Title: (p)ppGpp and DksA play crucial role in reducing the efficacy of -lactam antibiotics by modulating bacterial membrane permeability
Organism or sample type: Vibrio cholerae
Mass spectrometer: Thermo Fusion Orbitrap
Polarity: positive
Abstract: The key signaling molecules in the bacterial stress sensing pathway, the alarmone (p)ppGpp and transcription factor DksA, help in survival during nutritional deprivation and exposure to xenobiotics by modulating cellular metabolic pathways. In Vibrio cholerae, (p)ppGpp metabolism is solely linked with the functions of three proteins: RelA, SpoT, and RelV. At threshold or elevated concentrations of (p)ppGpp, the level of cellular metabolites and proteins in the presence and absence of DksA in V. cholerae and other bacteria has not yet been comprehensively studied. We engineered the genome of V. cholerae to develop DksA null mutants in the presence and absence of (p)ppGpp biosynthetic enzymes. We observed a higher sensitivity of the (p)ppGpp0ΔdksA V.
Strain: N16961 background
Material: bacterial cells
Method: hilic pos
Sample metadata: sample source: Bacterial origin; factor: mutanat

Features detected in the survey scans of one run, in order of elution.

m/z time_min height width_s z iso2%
386.694 20.19 9.3e3 62 - -
628.551 20.19 9.2e3 27 - -
195.123 20.19 8.2e3 27 - -
366.731 20.19 7.0e3 73 - -
649.481 20.19 6.6e3 18 - -
564.625 20.19 5.7e3 23 - -
324.740 20.22 2.0e4 78 - -
758.222 20.25 2.8e4 37 1 -
384.696 20.25 1.7e4 98 - -
144.138 20.25 1.6e4 50 - -
402.668 20.25 1.0e4 114 - -
534.559 20.25 7.4e3 71 - -
366.725 20.25 5.9e3 57 - -
302.751 20.28 2.0e4 94 - -
304.300 20.28 1.2e4 21 - -
424.697 20.28 8.3e3 73 - -
388.720 20.28 7.6e3 53 - -
677.512 20.28 7.3e3 20 - -
442.655 20.28 6.3e3 32 - -
376.684 20.31 1.6e4 91 - -
304.748 20.31 9.7e3 112 - -
284.779 20.31 8.5e3 73 - -
246.790 20.31 8.1e3 108 - -
244.264 20.31 6.9e3 25 - -
560.630 20.31 6.3e3 20 - -
99.117 20.31 6.0e3 41 - -
219.174 20.34 7.6e3 25 - -
199.192 20.34 6.9e3 30 - -
361.982 20.34 6.4e3 14 - -
328.736 20.34 6.3e3 131 - -
320.722 20.37 1.2e4 89 - -
832.241 20.37 1.1e4 39 1 -
378.681 20.37 9.9e3 87 - -
656.582 20.37 9.8e3 46 - -
474.603 20.37 7.6e3 76 - -
282.279 20.37 6.4e3 108 - -
484.653 20.39 6.0e3 75 - -
258.279 20.42 2.7e4 12 - -
263.249 20.42 7.3e3 107 - -
345.744 20.42 6.9e3 12 - -
360.709 20.42 6.4e3 82 - -
318.725 20.45 2.3e4 117 - -
458.629 20.45 8.9e3 91 - -
269.814 20.45 7.1e3 76 - -
684.614 20.45 7.1e3 41 - -
343.746 20.45 7.1e3 71 - -
374.686 20.48 1.0e4 108 - -
249.196 20.48 8.2e3 12 - -
392.658 20.51 1.2e4 92 - -
400.671 20.54 1.7e4 87 - -
268.238 20.54 1.7e4 16 - -
426.694 20.54 8.0e3 103 - -
242.795 20.60 3.2e4 126 - -
334.112 20.60 2.0e4 14 - -
227.212 20.60 1.0e4 11 - -
269.211 20.60 6.1e3 21 - -
327.772 20.60 6.0e3 62 - -
254.223 20.63 3.0e4 14 - -
390.660 20.63 8.3e3 71 - -
221.138 20.63 5.7e3 14 - -
247.181 20.66 1.7e4 16 - -
368.722 20.66 8.8e3 69 - -
184.181 20.66 5.9e3 27 - -
240.207 20.72 2.3e4 20 1 -
213.196 20.72 1.6e4 18 - -
125.071 20.72 6.3e3 35 - -
200.184 20.72 6.2e3 59 - -
456.632 20.75 6.3e3 53 - -
237.196 20.75 6.0e3 16 - -
117.139 20.75 5.9e3 59 - -
398.673 20.78 1.2e4 85 - -
157.170 20.78 7.1e3 34 - -
209.201 20.78 6.3e3 16 - -
512.577 20.78 5.7e3 36 - -
330.949 20.78 5.7e3 36 - -
130.159 20.81 9.1e4 36 1 -
226.191 20.81 4.7e4 30 1 -
300.753 20.81 1.8e4 103 - -
450.616 20.81 8.1e3 80 - -
473.265 20.84 2.0e4 64 - -
631.487 20.90 6.9e3 28 - -
361.981 20.90 6.6e3 73 - -
185.165 20.93 2.2e4 27 - -
212.118 20.93 1.1e4 21 - -
766.310 20.93 6.0e3 92 - -
226.159 20.93 5.9e3 51 - -
182.190 20.96 1.6e4 18 - -
721.393 20.99 6.3e3 124 - -
212.176 21.02 2.4e4 43 - -
206.154 21.05 1.1e4 27 - -
191.118 21.05 6.7e3 66 - -
674.406 21.08 6.3e3 64 - -
425.663 21.10 7.1e3 128 - -
450.617 21.10 6.5e3 14 - -
706.353 21.10 5.9e3 27 - -
575.525 21.10 5.7e3 21 - -
480.280 21.13 6.2e3 71 - -
155.154 21.16 1.0e4 41 - -
663.435 21.16 8.8e3 108 - -
416.215 21.16 7.5e3 41 - -
184.181 21.16 6.4e3 43 - -
194.855 21.16 6.1e3 124 - -
512.577 21.16 6.1e3 11 - -
192.175 21.19 7.9e3 59 - -
246.160 21.22 7.9e3 25 - -
659.440 21.22 7.5e3 85 - -
614.484 21.22 6.9e3 57 - -
453.167 21.25 1.6e4 51 - -
629.490 21.25 7.5e3 133 - -
116.071 21.28 6.2e3 60 - -
557.554 21.28 5.8e3 30 - -
232.144 21.31 6.1e3 25 - -
185.148 21.37 6.5e3 59 - -
737.367 21.37 6.1e3 20 - -
86.060 21.37 6.1e3 32 - -
198.160 21.40 6.5e3 67 - -
357.240 21.40 5.8e3 51 - -
98.060 21.40 5.7e3 103 - -
178.123 21.46 4.5e4 53 1 -
192.138 21.46 1.8e4 44 - -
703.422 21.46 6.4e3 34 - -
556.275 21.55 6.0e3 66 - -
394.347 21.55 5.9e3 37 - -
464.661 21.61 6.6e3 87 - -
376.260 21.64 6.5e3 91 - -
390.729 21.70 6.4e3 76 - -
438.379 21.76 6.6e3 53 - -
144.121 21.79 7.5e3 89 - -
680.398 21.79 6.7e3 55 - -
712.345 21.81 8.0e3 89 - -
235.190 21.81 6.2e3 114 - -
826.663 21.81 5.9e3 9 - -
101.107 21.84 8.7e3 126 - -
200.184 21.84 6.6e3 60 - -
407.692 21.84 5.8e3 27 - -
137.046 21.87 4.2e4 7 - -
178.134 21.87 1.4e4 30 - -
143.118 21.90 8.2e4 121 - -
717.399 21.96 7.3e3 18 - -
966.217 21.96 6.1e3 41 - -
436.634 21.96 6.1e3 35 - -
184.144 21.99 4.9e4 126 - -
290.269 22.02 7.1e3 41 - -
226.180 22.02 5.7e3 27 - -
994.099 22.08 5.8e3 35 - -
915.336 22.08 5.7e3 37 - -
128.143 22.14 2.4e4 32 - -
376.260 22.14 5.8e3 25 - -
686.201 22.14 5.8e3 27 - -
403.111 22.32 5.7e3 25 - -
526.431 22.44 6.2e3 16 - -
133.086 22.47 5.8e3 60 - -
907.424 22.49 5.8e3 18 - -
139.075 22.55 6.3e3 11 - -
834.649 22.55 6.2e3 50 - -
764.349 22.58 5.8e3 14 - -
953.201 22.61 5.7e3 55 - -
351.330 22.61 5.7e3 16 - -
407.692 22.64 5.8e3 14 - -
